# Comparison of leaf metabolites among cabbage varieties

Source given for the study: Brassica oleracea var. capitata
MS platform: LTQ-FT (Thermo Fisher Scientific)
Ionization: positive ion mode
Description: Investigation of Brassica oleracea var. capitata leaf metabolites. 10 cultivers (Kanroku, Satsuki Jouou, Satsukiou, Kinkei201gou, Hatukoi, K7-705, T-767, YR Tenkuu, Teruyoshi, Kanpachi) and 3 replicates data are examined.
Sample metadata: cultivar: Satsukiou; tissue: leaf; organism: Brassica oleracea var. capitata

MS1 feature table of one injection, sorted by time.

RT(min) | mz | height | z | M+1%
40.27 | 834.504 | 9.6e3 | - | -
40.27 | 1118.793 | 8.3e3 | - | -
40.27 | 835.487 | 6.6e3 | - | -
40.27 | 725.477 | 6.0e3 | - | -
40.30 | 608.267 | 1.1e4 | - | -
40.34 | 266.232 | 3.4e4 | - | -
40.34 | 376.052 | 6.9e3 | - | -
40.37 | 710.451 | 9.2e3 | - | -
40.44 | 1495.795 | 1.6e4 | - | -
40.44 | 315.093 | 1.5e4 | - | -
40.47 | 415.208 | 4.2e4 | - | -
40.47 | 460.269 | 2.4e4 | - | -
40.47 | 432.245 | 2.3e4 | - | -
40.47 | 790.202 | 1.7e4 | - | -
40.47 | 532.271 | 1.6e4 | - | -
40.47 | 790.226 | 8.5e3 | - | -
40.50 | 415.200 | 4.1e4 | - | -
40.50 | 432.225 | 3.9e4 | 1 | 15
40.50 | 446.253 | 3.4e4 | - | -
40.50 | 794.236 | 2.9e4 | - | -
40.50 | 792.198 | 1.9e4 | - | -
40.50 | 299.149 | 1.5e4 | - | -
40.50 | 1124.756 | 1.1e4 | - | -
40.53 | 532.348 | 3.2e4 | - | -
40.53 | 811.401 | 2.1e4 | - | -
40.53 | 515.321 | 1.9e4 | - | -
40.53 | 309.997 | 1.9e4 | - | -
40.53 | 378.018 | 1.3e4 | - | -
40.53 | 792.222 | 1.2e4 | - | -
40.53 | 377.046 | 1.1e4 | - | -
40.53 | 811.903 | 1.0e4 | - | -
40.56 | 266.227 | 7.6e3 | - | -
40.59 | 236.181 | 2.6e4 | - | -
40.59 | 857.519 | 1.2e4 | - | -
40.63 | 266.232 | 3.9e4 | 1 | 16
40.63 | 852.561 | 1.3e4 | - | -
40.63 | 1118.794 | 7.6e3 | - | -
40.66 | 327.271 | 1.2e4 | - | -
40.66 | 725.476 | 9.6e3 | - | -
40.66 | 778.574 | 6.5e3 | - | -
40.70 | 249.206 | 1.7e4 | - | -
40.70 | 696.468 | 1.0e4 | - | -
40.73 | 253.086 | 2.2e4 | - | -
40.73 | 610.273 | 1.3e4 | - | -
40.73 | 758.570 | 1.3e4 | - | -
40.73 | 1139.570 | 9.1e3 | - | -
40.73 | 811.877 | 6.3e3 | - | -
40.76 | 309.997 | 1.8e4 | - | -
40.76 | 610.211 | 9.5e3 | - | -
40.76 | 223.477 | 8.0e3 | - | -
40.80 | 376.287 | 8.4e3 | - | -
40.80 | 1120.655 | 7.0e3 | - | -
40.80 | 685.507 | 4.4e3 | - | -
40.83 | 599.409 | 3.1e4 | - | -
40.83 | 709.496 | 1.6e4 | - | -
40.83 | 376.021 | 1.1e4 | - | -
40.83 | 224.185 | 9.4e3 | - | -
40.87 | 339.345 | 1.8e4 | - | -
40.87 | 1146.752 | 1.4e4 | - | -
40.90 | 266.232 | 3.3e4 | - | -
40.90 | 495.114 | 1.3e4 | - | -
40.90 | 729.526 | 1.2e4 | - | -
40.90 | 223.481 | 9.9e3 | - | -
40.90 | 834.409 | 8.2e3 | - | -
40.90 | 709.456 | 7.9e3 | - | -
40.90 | 745.500 | 7.3e3 | - | -
40.93 | 834.504 | 8.4e3 | - | -
40.97 | 551.352 | 2.8e4 | - | -
40.97 | 253.081 | 7.6e3 | - | -
41.00 | 767.486 | 1.8e4 | - | -
41.00 | 480.157 | 1.7e4 | - | -
41.00 | 611.263 | 6.2e3 | - | -
41.07 | 608.267 | 9.3e3 | - | -
41.07 | 1318.758 | 8.9e3 | - | -
41.07 | 611.277 | 8.1e3 | - | -
41.10 | 596.475 | 1.1e4 | - | -
41.10 | 701.475 | 8.2e3 | - | -
41.14 | 541.616 | 1.2e4 | - | -
41.14 | 726.493 | 7.7e3 | - | -
41.17 | 377.032 | 1.8e4 | - | -
41.17 | 327.271 | 1.3e4 | - | -
41.17 | 657.264 | 9.2e3 | - | -
41.20 | 851.548 | 2.2e4 | - | -
41.20 | 712.489 | 1.1e4 | - | -
41.20 | 812.422 | 8.7e3 | - | -
41.20 | 727.475 | 7.7e3 | - | -
41.20 | 625.253 | 4.6e3 | - | -
41.24 | 653.381 | 1.1e4 | - | -
41.24 | 1123.750 | 9.9e3 | - | -
41.27 | 381.035 | 4.0e4 | - | -
41.27 | 249.206 | 1.7e4 | - | -
41.30 | 708.435 | 1.2e4 | - | -
41.30 | 345.282 | 1.0e4 | - | -
41.30 | 727.327 | 8.1e3 | - | -
41.30 | 1125.609 | 7.5e3 | - | -
41.34 | 266.232 | 3.2e4 | - | -
41.34 | 309.997 | 1.6e4 | - | -
41.34 | 609.237 | 8.9e3 | - | -
41.34 | 1120.656 | 8.4e3 | - | -
41.37 | 253.086 | 2.2e4 | - | -
